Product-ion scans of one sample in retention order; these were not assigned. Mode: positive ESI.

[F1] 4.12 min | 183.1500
142.985 100
125.088 55
97.959 45
106.960 45
88.953 45
124.971 43
163.960 41
127.943 40
97.995 39
115.968 38
152.956 38
167.051 38
120.959 35
133.976 34
120.908 32
174.962 32
98.936 30
116.937 30
131.000 26
104.962 21

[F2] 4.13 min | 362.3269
300.290 100
362.328 53
139.108 42
282.879 38
217.040 38
246.965 36
269.917 36
256.271 35
300.908 35
316.909 34
134.950 34
288.949 33
263.869 31
242.925 29
300.883 29
212.922 29
301.290 29
323.865 28
324.940 28
146.119 27
204.936 27
273.142 27
109.023 27
132.095 27
279.071 27
330.883 27
341.230 26
142.046 25

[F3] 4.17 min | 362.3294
256.264 100
300.291 97
290.958 57
244.941 54
134.941 53
249.086 52
201.094 51
323.282 49
197.081 46
132.121 43
234.027 42
240.902 42
245.957 42
270.905 42
293.130 42
300.879 42
131.865 41
297.237 41
362.331 41
314.887 40
264.909 39
157.026 38
248.982 38
256.881 38
261.820 37
301.290 37
218.105 34
319.194 33

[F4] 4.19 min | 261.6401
200.924 100
198.967 74
214.956 73
216.936 71
116.025 60
226.933 60
158.966 59
127.004 56
183.965 55
244.934 55
222.985 54
217.985 53
90.098 51
245.938 48
241.109 47
143.997 45
134.949 44
205.010 44
232.885 44
134.922 41
181.990 41
215.175 41
214.219 40
120.987 39
153.010 38
226.964 38
214.927 36
184.973 34

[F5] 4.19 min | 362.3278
300.289 100
256.260 53
229.115 50
338.916 47
336.916 45
115.035 45
250.960 44
55.954 43
144.006 42
254.749 42
320.880 39
214.915 37
292.918 35
222.009 33
279.221 33
312.193 33
359.242 32
329.900 32
301.301 31
315.859 31
278.909 29
362.324 28
206.972 28
232.066 28
233.106 28
299.880 28
341.234 28
221.118 27

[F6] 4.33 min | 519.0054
498.500 100
451.493 50
395.479 46
451.993 44
159.104 30
460.504 28
463.810 28
507.674 28
499.373 27
413.488 25
498.568 25
510.501 24
433.485 23
449.896 23
391.921 22
442.487 22
477.775 22
474.819 22
500.333 22
440.963 21
229.109 21
409.864 21
296.251 20
195.123 19
435.857 19
211.041 19
475.269 19
221.136 18

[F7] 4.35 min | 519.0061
498.487 100
424.469 76
489.496 69
442.483 58
432.823 53
442.526 53
507.483 53
398.873 52
397.088 51
397.678 51
470.149 51
305.152 48
433.485 48
236.049 45
339.972 45
395.478 43
480.979 43
498.976 43
453.510 42
168.066 39
420.212 39
437.178 39
481.490 39
508.018 39
413.249 38
407.070 38
485.789 38
377.962 37

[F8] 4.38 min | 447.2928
447.292 100
279.211 25
387.131 24
244.925 23
263.141 22
281.192 22
319.242 21
199.152 21
295.067 21
359.253 21
236.954 20
88.933 20
366.276 20
286.163 19
390.811 19
159.117 18
209.132 17
313.932 17
298.909 17
336.891 17
369.660 17
370.804 17
207.103 16
261.884 16
382.874 15
194.973 15
316.906 15
302.171 14

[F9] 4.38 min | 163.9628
142.987 100
133.976 38
125.978 35
106.965 32
148.017 32
97.958 31
115.969 30
123.011 28
152.000 28
135.087 27
122.016 25
124.973 24
53.921 23
97.991 21
116.929 21
84.959 20
99.021 20
121.095 15
110.039 14
133.023 11
134.170 6
132.982 4

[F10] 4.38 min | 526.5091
89.059 100
489.479 89
510.860 89
451.999 85
392.870 84
494.769 82
387.738 80
417.725 79
271.102 77
358.409 75
437.198 72
416.113 71
447.073 71
434.878 69
512.264 69
521.016 69
492.838 67
455.197 66
430.822 62
465.820 62
493.770 62
462.957 59
244.941 57
294.770 57
178.062 51
457.832 51
498.510 51
410.928 48

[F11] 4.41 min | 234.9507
216.942 100
217.940 90
140.979 70
234.950 63
168.918 51
141.049 50
193.100 50
159.916 49
130.999 42
139.028 40
191.942 40
229.944 39
198.928 36
143.944 35
160.129 35
98.009 33
148.992 33
101.059 32
174.984 32
109.102 31
194.992 29
219.105 29
139.162 28
140.918 25
208.919 23
190.964 22
149.009 20
233.121 20

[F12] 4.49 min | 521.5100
442.484 100
507.491 78
395.484 66
498.488 63
513.498 53
507.992 51
504.336 50
406.982 49
170.992 48
424.471 47
424.980 45
425.468 45
355.062 44
441.364 43
370.874 42
451.994 41
494.155 40
461.153 39
187.081 38
356.897 38
395.397 38
473.930 38
480.479 38
404.486 36
460.931 36
472.684 36
498.577 36
442.819 35

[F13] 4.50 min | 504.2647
504.264 100
370.889 37
351.853 31
502.315 29
388.883 28
428.862 28
313.196 28
333.120 27
347.932 27
292.184 26
300.894 26
310.856 26
486.838 25
342.949 24
97.093 23
431.863 23
218.938 23
261.109 23
440.270 22
171.078 21
392.437 21
411.880 21
382.831 21
432.819 21
311.368 20
405.200 20
427.210 20
486.246 20

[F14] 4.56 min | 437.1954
437.190 100
214.175 36
223.062 33
356.908 33
333.000 29
162.008 28
162.941 25
320.891 25
325.116 25
413.892 24
264.889 23
290.927 23
302.978 23
211.798 22
120.005 21
338.382 21
395.215 21
305.076 21
219.880 20
414.848 20
418.254 19
326.276 18
368.888 18
403.047 17
328.889 16
247.078 15
303.137 15
312.095 15

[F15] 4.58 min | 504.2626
504.265 100
360.369 28
438.194 27
400.118 26
499.479 25
175.990 24
225.137 24
304.836 24
336.143 24
382.870 24
341.110 24
357.821 24
274.281 23
274.960 23
299.023 23
486.254 23
246.082 23
484.138 22
312.242 22
380.053 21
394.808 21
412.853 21
487.250 20
222.030 19
344.870 19
437.199 19
403.782 18
417.030 16

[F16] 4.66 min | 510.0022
507.335 100
474.249 95
390.858 74
357.866 62
508.283 60
313.171 57
364.910 57
216.209 55
328.020 55
331.216 52
442.814 52
454.353 52
439.819 51
491.320 51
424.828 50
389.369 49
396.881 49
472.805 48
488.792 48
415.261 44
437.153 44
120.079 43
367.445 43
506.329 42
372.384 41
458.806 41
350.195 40
492.259 40

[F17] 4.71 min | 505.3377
505.335 100
303.189 20
318.945 18
320.884 17
375.245 17
486.254 17
383.341 17
298.909 16
274.061 15
359.253 14
384.826 14
474.242 14
413.265 14
490.240 14
263.112 12
295.012 12
429.865 12
342.875 11
235.976 11
357.224 11
418.693 11
444.818 11
490.866 11
503.278 11
225.146 10
308.906 10
485.947 10
221.964 10

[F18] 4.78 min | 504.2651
504.271 100
161.092 61
313.153 61
341.859 61
247.084 57
424.259 57
164.026 56
185.035 54
342.890 54
230.125 52
360.241 52
448.732 52
327.894 51
373.856 51
501.397 51
382.909 49
478.440 49
486.255 49
103.054 47
454.175 46
397.877 44
301.139 42
347.212 42
443.275 42
228.078 41
438.148 39
253.016 38
350.173 38

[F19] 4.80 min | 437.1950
437.191 100
294.931 20
266.163 17
351.876 17
372.351 17
179.107 16
183.117 16
212.975 16
324.292 15
303.023 14
303.158 14
303.115 14
369.897 14
234.905 13
306.864 13
397.917 13
301.139 13
384.881 13
176.154 13
229.106 13
395.217 13
317.186 12
368.873 12
309.084 12
328.317 12
431.314 12
358.906 12
328.348 11

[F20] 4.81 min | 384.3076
384.308 100
196.074 34
123.072 29
366.033 29
322.893 28
264.867 27
207.098 26
316.089 26
282.893 25
301.905 25
342.194 25
285.222 24
263.212 23
323.229 23
168.151 22
237.098 22
363.040 22
214.924 21
290.161 21
330.887 21
184.071 20
253.836 20
297.872 20
328.889 18
365.048 18
219.111 18
265.132 17
359.238 17

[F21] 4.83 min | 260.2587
219.089 100
234.948 83
244.929 78
200.927 70
179.067 61
106.082 59
130.997 54
236.958 52
242.255 52
143.086 48
198.933 44
199.916 44
253.950 44
119.083 43
196.913 43
199.228 43
202.082 43
89.957 40
164.922 38
260.258 38
149.094 38
191.129 38
216.935 36
252.939 36
190.060 35
252.728 34
156.974 33
214.933 33

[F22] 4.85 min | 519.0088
451.502 100
498.489 92
296.251 59
447.359 58
397.849 56
390.366 55
451.468 55
396.002 54
407.861 53
404.476 51
452.003 51
507.495 47
480.988 46
431.483 45
294.210 43
413.269 42
459.130 42
129.066 41
353.216 40
391.113 39
395.479 39
480.470 39
202.170 38
379.383 38
442.484 38
491.011 38
499.465 38
311.168 38

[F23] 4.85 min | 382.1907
349.235 100
340.870 83
130.998 82
341.069 81
97.099 75
132.079 75
197.030 74
221.920 72
201.867 65
236.195 65
273.218 65
203.033 62
232.960 62
331.217 60
249.944 58
310.887 58
163.070 56
187.034 54
326.028 54
339.216 54
332.211 53
346.919 53
259.979 50
123.937 49
171.117 49
313.208 49
95.083 47
136.075 47

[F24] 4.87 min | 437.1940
437.193 100
303.114 20
283.080 16
341.076 15
270.120 14
157.086 13
284.326 13
391.861 13
370.886 12
343.055 12
343.973 12
190.928 12
192.959 11
320.894 11
398.889 11
290.801 11
368.888 11
355.954 11
224.925 10
306.122 10
329.318 10
355.005 10
115.956 10
70.096 10
182.976 10
259.104 10
274.083 10
176.030 10

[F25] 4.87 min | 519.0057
296.259 100
362.896 54
280.935 51
367.361 49
454.001 49
144.989 48
340.298 48
404.482 47
443.200 47
342.150 46
442.487 43
476.813 43
329.874 42
451.466 42
339.979 41
390.822 41
150.970 39
517.381 39
332.180 38
409.489 38
429.877 38
395.978 36
419.181 36
131.000 35
160.107 35
181.832 35
313.051 33
415.901 33

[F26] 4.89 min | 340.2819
340.282 100
269.140 37
244.879 36
224.917 34
215.943 32
167.978 29
291.250 28
302.894 28
119.016 27
193.955 26
226.147 26
252.916 26
272.883 26
195.209 25
240.232 25
286.961 25
234.910 25
254.096 25
292.908 25
331.213 25
197.042 24
280.902 23
279.204 22
314.919 22
329.131 22
123.081 21
312.925 21
131.000 20

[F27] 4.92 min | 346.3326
284.293 100
285.295 27
295.775 21
235.856 19
328.345 19
240.274 19
115.044 18
305.131 18
138.043 17
102.095 16
88.078 16
283.214 16
283.930 16
115.007 15
197.818 15
328.315 15
146.110 15
267.896 15
329.329 15
260.900 13
286.278 13
292.929 13
294.913 13
134.853 12
257.975 12
286.284 12
198.241 12
241.242 11

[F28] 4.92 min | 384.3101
384.309 100
341.253 30
256.996 25
208.957 24
250.850 24
335.301 22
269.026 21
268.192 20
329.936 20
268.977 19
290.895 19
315.240 18
228.898 18
331.208 17
298.109 17
324.880 17
247.084 16
340.302 16
154.940 15
320.855 15
323.229 15
363.231 15
187.086 15
203.104 14
333.188 14
239.133 13
245.090 13
283.120 12

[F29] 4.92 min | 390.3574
328.318 100
329.326 49
286.277 42
390.361 34
284.292 33
269.212 31
236.939 29
318.942 26
116.067 25
135.107 25
337.881 25
219.960 24
132.100 24
260.714 22
337.208 22
149.023 22
235.054 22
145.046 21
231.920 21
329.185 20
296.881 20
302.905 20
313.020 20
322.872 20
341.174 20
346.896 19
173.118 19
288.889 19

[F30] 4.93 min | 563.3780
563.375 100
442.242 16
443.053 15
391.287 15
174.900 14
304.881 14
142.932 13
358.721 13
509.840 13
101.898 13
450.013 12
257.110 12
330.956 12
444.793 12
484.865 12
259.783 12
512.129 12
129.102 11
184.079 11
289.115 10
201.074 9
336.862 9
560.786 9
333.399 9
505.229 9
518.821 9
295.016 8
303.123 8

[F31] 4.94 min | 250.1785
198.927 100
234.947 100
234.951 71
160.939 47
200.950 45
180.922 43
194.906 40
162.013 36
155.014 35
208.109 34
115.048 33
138.967 33
235.115 33
235.954 33
216.956 33
216.923 32
207.972 30
140.918 29
222.113 29
212.001 29
128.894 26
113.895 25
191.082 25
248.123 23
136.940 21
134.899 13
103.096 11

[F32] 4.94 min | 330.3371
330.333 100
101.061 67
304.121 59
272.903 57
170.922 52
291.892 51
243.012 46
216.923 44
255.035 44
279.075 44
312.316 44
106.090 43
180.922 43
152.951 42
218.161 42
286.312 41
295.905 41
299.687 39
109.098 38
225.087 38
314.912 38
135.001 37
219.096 34
262.880 32
302.154 32
300.983 30
238.899 28
245.888 28

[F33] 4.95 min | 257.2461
216.928 100
218.935 85
158.929 67
200.917 62
240.266 59
194.906 58
233.939 55
221.947 52
153.968 47
212.923 46
109.098 45
236.952 45
186.920 44
234.942 44
175.990 43
107.084 42
238.866 42
179.984 40
116.944 38
201.080 37
217.181 36
170.963 35
174.989 35
198.908 33
112.920 31
250.973 31
152.956 30
252.940 30

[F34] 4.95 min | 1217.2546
296.255 100
298.265 18
1040.555 14
1101.653 11
251.061 11
297.285 11
297.210 10
297.258 10
1036.165 10
976.732 9
299.161 8
656.281 7
302.908 7
943.986 7
304.978 7
1120.655 7
1138.999 7
503.077 6
1055.507 6
299.240 6
706.219 6
1159.571 6
205.127 4
296.031 4
298.672 3
628.456 3
1142.150 1

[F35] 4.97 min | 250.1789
216.942 100
234.946 98
164.927 52
186.043 50
182.942 49
140.960 47
151.063 42
98.980 41
198.934 41
187.920 39
107.088 38
178.942 38
238.998 38
194.873 37
215.905 37
152.954 35
135.059 35
145.078 35
179.992 34
188.933 33
135.089 31
216.970 30
170.979 28
236.957 28
230.925 27
201.252 26
245.007 26
219.948 18

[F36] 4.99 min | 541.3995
395.482 100
451.512 63
442.488 59
392.838 58
430.845 47
348.984 46
154.865 44
414.143 43
438.195 41
312.270 39
125.004 39
386.981 37
369.863 36
338.887 35
382.162 35
117.090 34
164.929 34
406.709 34
256.871 33
329.878 33
324.292 33
411.835 33
423.313 33
507.516 33
368.888 32
395.994 31
447.864 31
437.181 30

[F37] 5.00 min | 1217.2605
296.254 100
297.255 14
298.265 13
297.279 10
235.032 8
296.196 6
446.245 6
132.982 6
296.696 6
612.429 6
277.224 5
1063.657 5
152.108 5
296.165 5
300.759 4
943.973 4
1116.097 3
297.982 3
1090.465 3
297.728 3
1172.400 3
247.025 3
760.733 3
873.253 3
1177.076 3
296.723 2
297.824 2
299.334 2

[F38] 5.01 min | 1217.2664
296.254 100
297.256 42
298.253 10
965.148 10
1081.184 9
1001.068 8
1012.136 8
1022.019 8
156.847 7
943.970 7
172.979 7
299.275 7
437.195 7
297.306 6
248.882 6
296.346 6
944.987 6
1032.665 6
280.889 6
301.145 6
1014.929 5
983.363 5
1174.076 5
907.202 5
299.147 4
1054.466 4
634.649 3
1122.559 3

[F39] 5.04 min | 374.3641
374.359 100
354.886 61
312.328 40
250.942 37
258.880 34
260.958 32
150.108 32
278.275 32
107.090 31
290.900 31
110.976 30
267.092 29
269.310 29
356.889 29
352.899 28
70.891 28
212.923 28
315.297 26
318.878 26
132.100 25
235.154 25
244.888 25
313.325 25
355.035 25
115.879 24
228.141 23
338.924 23
265.077 22

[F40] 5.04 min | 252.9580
234.950 100
198.929 41
180.943 30
151.197 29
116.003 29
229.118 29
105.073 28
234.134 26
203.916 26
230.928 26
231.001 26
140.920 25
168.097 25
217.935 24
218.943 23
174.881 22
216.942 22
121.029 21
236.948 20
112.992 20
157.099 20
185.924 20
199.922 20
170.961 19
192.043 19
152.084 18
200.942 18
158.926 18

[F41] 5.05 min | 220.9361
149.022 100
80.897 37
120.088 32
131.001 32
158.911 32
155.031 31
99.986 29
148.929 28
118.907 25
121.025 23
91.026 23
150.977 21
162.094 21
209.054 19
113.992 19
152.954 19
216.964 19
173.949 18
98.934 15
132.904 12
114.120 4

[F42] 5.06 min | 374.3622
312.325 100
336.884 65
232.924 48
102.123 47
290.908 45
251.900 44
177.053 43
184.062 42
190.928 41
301.370 41
245.075 40
206.972 39
267.954 39
327.193 39
355.880 38
242.922 37
312.882 37
121.877 36
197.019 36
255.983 36
310.333 33
252.910 32
194.948 31
314.341 31
357.348 31
170.192 30
248.929 30
354.342 30

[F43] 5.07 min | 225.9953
120.956 100
156.973 98
174.988 68
96.020 64
150.020 61
112.988 58
140.979 54
107.051 52
184.979 50
121.000 49
130.996 49
192.928 49
162.051 48
138.965 45
160.994 45
116.944 44
152.943 43
113.058 41
164.093 41
166.959 39
118.931 37
161.042 37
148.967 36
200.944 36
122.967 29
153.022 29
139.061 27
192.034 21

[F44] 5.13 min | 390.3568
328.319 100
390.356 88
284.288 62
149.025 54
329.331 46
159.072 26
270.879 26
290.881 26
233.124 26
337.705 23
266.907 21
240.883 20
337.387 20
155.021 19
250.875 19
363.078 19
245.003 18
315.163 18
327.147 18
71.979 18
136.929 18
149.052 18
195.170 18
356.900 18
258.874 17
305.194 17
379.166 17
276.909 16

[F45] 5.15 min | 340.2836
340.281 100
240.230 22
260.922 12
183.170 10
257.018 9
199.146 9
244.900 9
216.063 9
242.922 9
217.084 8
278.909 8
295.922 7
304.943 7
252.918 7
258.893 7
278.341 7
149.060 7
255.839 7
324.897 7
313.206 6
137.961 6
337.866 6
238.257 6
240.966 6
256.885 6
220.860 6
300.100 6
331.201 6

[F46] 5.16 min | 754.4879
340.280 100
341.285 23
437.192 18
438.195 10
436.172 7
438.239 7
304.877 6
537.538 6
339.806 5
230.771 5
340.371 5
185.084 5
195.097 5
606.752 5
341.327 5
626.010 5
715.535 5
303.979 4
328.972 4
184.078 4
199.840 4
342.278 4
711.964 4
341.316 4
589.745 4
267.066 4
340.687 4
617.544 3

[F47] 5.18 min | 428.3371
428.334 100
119.084 11
133.071 7
269.154 7
130.082 7
323.229 7
423.251 6
164.924 6
135.082 6
350.832 6
111.041 6
252.134 5
317.200 5
425.928 5
107.078 5
289.995 5
309.808 5
355.991 5
423.125 5
243.924 4
374.883 4
192.873 4
300.287 4
305.816 4
311.389 4
377.251 4
264.271 4
313.259 4

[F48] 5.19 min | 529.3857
437.191 100
482.386 50
529.378 39
131.016 37
281.185 35
338.159 34
140.143 34
312.956 34
454.853 34
107.049 33
410.827 33
328.886 32
289.690 29
503.063 28
526.798 28
170.116 28
484.374 27
457.883 26
381.148 25
508.808 25
239.859 23
406.857 23
433.137 23
433.932 23
454.243 23
212.244 23
480.783 23
385.080 21

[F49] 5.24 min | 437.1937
437.192 100
303.119 15
329.327 11
378.863 9
336.322 9
351.320 8
386.901 8
127.925 8
329.099 7
368.889 7
285.717 7
318.878 7
324.289 7
393.155 6
417.360 6
158.113 6
160.095 6
304.878 6
342.850 6
328.320 6
434.314 6
410.888 6
258.097 5
291.104 5
329.164 5
395.145 5
390.670 5
427.383 5

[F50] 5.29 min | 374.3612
312.324 100
374.361 93
287.110 33
288.047 28
346.871 28
294.924 27
353.930 26
332.220 26
216.917 24
331.270 24
347.865 24
135.075 23
355.219 23
336.876 22
95.083 22
294.312 22
193.014 21
310.873 21
354.885 21
314.344 20
249.155 20
316.025 18
334.919 18
354.335 18
102.095 18
184.965 17
360.275 17
294.207 16

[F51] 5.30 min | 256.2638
256.262 100
234.958 23
240.261 15
212.934 13
239.053 12
167.141 11
217.940 11
199.026 11
223.933 11
125.946 11
135.077 11
137.130 11
164.901 11
191.175 11
194.986 11
200.004 11
216.927 11
232.924 11
116.021 10
107.084 10
174.931 10
151.109 10
151.978 10
184.064 10
190.986 10
198.919 10
215.085 10
119.086 9

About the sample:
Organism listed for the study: Bryozoan and Tunicates
Acquired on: maXis
Study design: Extracts of bryozoan and tunicate invertebrates from a reef were profiled by UPLC-MS/MS for molecular networking.
Preparation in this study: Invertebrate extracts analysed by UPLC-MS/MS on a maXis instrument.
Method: UPLC-MS/MS, maXis
Material: invertebrate extract (bryozoan or tunicate)
Data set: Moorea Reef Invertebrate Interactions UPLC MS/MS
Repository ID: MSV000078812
